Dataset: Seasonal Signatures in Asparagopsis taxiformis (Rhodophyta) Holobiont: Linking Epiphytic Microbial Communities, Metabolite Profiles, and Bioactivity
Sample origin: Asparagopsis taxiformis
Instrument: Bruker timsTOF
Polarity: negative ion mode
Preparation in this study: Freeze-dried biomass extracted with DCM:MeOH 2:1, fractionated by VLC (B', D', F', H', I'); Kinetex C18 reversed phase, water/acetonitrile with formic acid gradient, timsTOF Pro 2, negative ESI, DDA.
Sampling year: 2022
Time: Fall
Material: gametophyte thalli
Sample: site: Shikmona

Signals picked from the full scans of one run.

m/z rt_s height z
1133.5579 426 3.4e3 -
555.9918 426 3.2e3 -
637.2878 427 9.4e3 1
577.2668 429 4.8e4 1
613.2439 429 3.2e3 -
483.2728 430 8.4e4 1
599.2487 430 1.9e4 1
325.1847 430 1.6e4 -
639.2411 430 8.5e3 -
659.2691 430 4.8e3 1
284.1564 432 3.2e4 2
505.2551 432 7.1e3 -
515.2186 432 3.9e3 -
705.2131 432 3.8e3 1
418.2633 432 3.5e3 -
581.3004 433 2.4e4 1
293.1781 433 8.9e3 -
421.2265 435 5.3e4 1
739.2226 435 5.4e3 -
569.3024 435 4.7e3 -
667.2117 437 5.3e3 -
122.9676 437 4.6e3 -
295.2281 437 3.8e3 -
509.2886 438 2.1e4 1
531.2710 438 3.2e3 -
188.9394 439 9.3e3 -
761.3953 439 4.1e3 -
299.2596 439 3.6e3 -
228.9319 440 5.9e3 -
701.3756 440 5.3e3 1
206.9500 440 5.0e3 -
737.3330 444 4.9e3 1
225.1857 444 3.8e3 -
538.2784 444 3.5e3 -
339.2002 446 1.5e4 1
685.3447 446 3.7e3 -
683.3320 447 7.6e3 -
463.2917 447 7.0e3 -
423.2513 447 5.1e3 -
523.3076 448 4.6e3 -
653.3756 451 3.4e5 1
713.3965 451 2.9e5 1
675.3575 451 4.1e4 1
689.3521 451 2.4e4 1
781.2878 451 9.6e3 -
735.3776 451 7.2e3 1
537.3073 451 6.9e3 1
597.3281 451 5.8e3 -
716.3720 451 4.9e3 -
825.4491 451 4.7e3 1
213.1862 451 4.3e3 -
771.3104 451 3.9e3 1
757.3603 451 3.4e3 1
699.3766 452 3.5e4 1
697.3392 452 1.2e4 1
711.3340 452 3.2e3 -
583.3159 455 3.6e4 1
393.2321 455 6.5e3 -
369.3010 456 4.2e3 -
659.2882 458 3.5e3 -
489.3070 458 3.4e3 -
577.1702 458 3.2e3 -
679.3911 460 2.8e4 1
739.4116 460 2.1e4 1
473.2824 460 1.2e4 1
701.3727 460 9.0e3 1
297.2438 460 5.9e3 -
897.3342 461 3.6e3 -
837.3128 461 3.5e3 -
723.3555 461 3.4e3 -
419.2470 462 7.4e3 -
299.2021 466 1.9e4 1
623.4178 466 5.5e3 1
321.2111 466 3.1e3 -
188.9395 467 1.1e4 -
294.9042 469 3.3e3 -
228.9321 470 5.4e3 -
539.3237 470 3.6e3 -
263.1657 470 3.1e3 -
233.1550 472 1.1e4 -
239.2019 472 8.6e3 -
255.2333 475 4.3e4 1
206.9502 476 5.0e3 -
301.2173 478 4.7e3 -
227.2019 479 1.1e5 1
250.1453 486 3.5e3 -
277.2177 486 3.4e3 -
491.3231 488 9.3e4 1
551.3445 488 6.8e4 1
527.3000 488 2.8e4 1
513.3052 488 1.8e4 1
537.3283 488 1.3e4 1
535.2875 488 5.8e3 -
681.4071 488 4.3e3 -
573.3264 488 3.8e3 -
549.2826 488 3.4e3 -
741.4273 488 3.3e3 -
857.4754 489 6.1e3 1
797.4543 489 4.3e3 -
327.2913 489 3.7e3 -
449.2221 490 3.1e3 -
666.0606 493 5.3e3 1
205.1600 497 2.0e5 1
517.3391 497 7.5e3 -
577.3604 497 6.5e3 -
553.3153 497 3.1e3 -
253.2178 500 1.4e5 1
291.1974 502 1.5e4 1
281.2493 502 1.2e4 1
303.2337 506 4.7e3 -
241.2177 508 1.2e5 1
429.2478 509 4.0e3 -
353.3064 512 3.0e4 1
279.2334 513 7.2e4 1
525.3441 514 3.6e3 -
691.2871 515 3.8e3 -
301.2178 518 1.0e4 1
439.3072 521 1.1e4 1
484.3060 521 8.2e3 -
477.3044 523 6.4e3 -
690.2837 524 1.2e4 -
465.3058 524 4.9e3 -
284.2601 524 4.4e3 -
352.3221 525 2.0e4 -
351.2908 525 1.7e4 1
412.3432 525 1.5e4 1
306.1998 525 1.5e4 -
307.1960 525 5.4e3 -
334.3119 525 3.9e3 -
267.2333 527 3.5e4 1
341.2697 529 3.2e3 -
534.3026 530 6.3e3 -
350.3067 531 3.3e3 -
479.3201 533 1.3e4 -
561.4373 536 4.7e3 -
672.2933 536 4.0e3 1
255.2332 538 1.5e6 1
329.2885 538 6.8e4 1
700.3242 538 3.7e4 -
785.4512 538 2.3e4 1
585.5287 538 2.1e4 1
658.2776 538 4.7e3 1
323.2208 538 3.9e3 -
476.2761 538 3.1e3 -
729.6247 538 3.1e3 1
549.3824 540 5.1e3 -
355.3219 541 6.8e4 1
667.4099 541 1.0e4 -
680.3177 541 6.4e3 1
461.3635 541 4.8e3 -
467.2317 541 4.5e3 -
516.2881 543 6.0e3 -
761.4512 543 4.0e3 -
443.2423 544 4.5e4 1
811.4671 544 3.5e3 -
303.2331 547 1.8e4 1
701.3274 547 1.2e4 -
651.4476 547 7.6e3 1
281.2488 549 6.2e5 1
655.4214 549 7.9e4 1
691.3979 549 2.9e4 1
445.2397 549 2.0e4 -
611.5438 549 1.1e4 1
295.2646 551 1.5e4 1
563.3989 551 8.4e3 1
604.4619 551 7.7e3 -
787.4666 553 1.5e4 1
921.3887 553 1.2e4 -
737.4511 555 2.0e5 1
869.5081 555 4.9e3 1
607.4256 556 5.4e3 -
590.4464 556 4.3e3 -
763.4671 558 8.5e4 1
813.4827 560 8.0e3 1
446.2420 560 6.1e3 -
469.2873 560 4.2e3 -
407.2656 562 1.1e5 1
467.2867 562 3.4e4 -
845.3920 562 7.5e3 -
843.3936 562 5.7e3 -
574.4515 562 4.5e3 -
789.4824 563 1.4e4 1
589.4149 563 4.2e3 -
269.2489 565 1.4e5 1
751.4674 565 1.6e4 -
577.4147 565 1.3e4 1
997.4217 565 7.5e3 1
665.4405 565 6.3e3 -
599.5441 565 4.4e3 -
839.4982 567 1.5e5 1
468.2891 567 1.1e4 -
453.2709 569 2.4e4 1
672.2930 571 1.4e4 1
691.4555 571 1.2e4 1
815.4983 571 4.0e3 -
591.4299 573 4.9e4 1
658.2771 573 2.3e4 -
949.4208 573 1.5e4 1
1001.3707 573 1.3e4 1
242.1764 573 8.4e3 -
